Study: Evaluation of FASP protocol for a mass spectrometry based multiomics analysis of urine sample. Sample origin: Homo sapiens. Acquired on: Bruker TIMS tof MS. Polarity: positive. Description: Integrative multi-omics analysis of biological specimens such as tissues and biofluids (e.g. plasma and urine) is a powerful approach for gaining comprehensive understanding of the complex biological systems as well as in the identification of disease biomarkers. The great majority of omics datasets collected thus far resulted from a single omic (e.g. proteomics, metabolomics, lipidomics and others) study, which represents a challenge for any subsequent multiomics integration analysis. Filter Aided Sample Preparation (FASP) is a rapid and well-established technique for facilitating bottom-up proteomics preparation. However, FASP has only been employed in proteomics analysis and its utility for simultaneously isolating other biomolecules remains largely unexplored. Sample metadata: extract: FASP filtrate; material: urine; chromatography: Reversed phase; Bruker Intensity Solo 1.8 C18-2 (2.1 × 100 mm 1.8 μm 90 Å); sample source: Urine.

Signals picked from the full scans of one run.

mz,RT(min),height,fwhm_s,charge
401.211,10.03,6.3e3,11,-
411.196,10.03,5.3e3,10,1
437.209,10.03,3.3e3,9,-
189.161,10.03,3.0e3,10,-
460.217,10.03,2.1e3,5,1
197.187,10.03,1.7e3,5,-
555.302,10.04,7.5e3,5,1
271.202,10.04,3.1e3,9,-
597.306,10.04,1.7e3,5,-
557.317,10.05,3.9e3,5,1
243.192,10.05,2.9e3,6,1
381.207,10.05,2.0e3,11,1
419.222,10.05,2.0e3,5,-
251.072,10.05,1.8e3,6,-
306.202,10.06,5.2e3,9,-
205.177,10.06,4.9e3,10,1
71.085,10.06,2.2e3,9,-
476.185,10.07,4.0e3,11,1
504.180,10.07,1.8e3,10,-
735.545,10.10,4.7e3,3,1
93.053,10.11,2.9e3,8,-
256.260,10.11,2.5e3,6,1
500.243,10.11,2.2e3,9,1
207.172,10.11,1.8e3,5,-
459.214,10.12,7.5e3,11,-
505.197,10.12,4.1e3,11,1
289.176,10.13,3.0e3,6,-
483.236,10.14,3.3e3,14,-
504.214,10.15,1.9e3,4,-
230.673,10.16,2.4e3,3,-
212.235,10.17,2.8e3,4,-
285.163,10.18,2.9e3,5,1
367.215,10.19,2.5e3,5,-
533.265,10.19,2.2e3,10,1
288.286,10.20,2.3e3,10,-
237.182,10.20,2.2e3,15,-
429.180,10.21,5.1e3,5,1
531.303,10.21,5.0e3,4,1
407.198,10.21,3.9e3,8,1
251.122,10.22,3.8e3,11,1
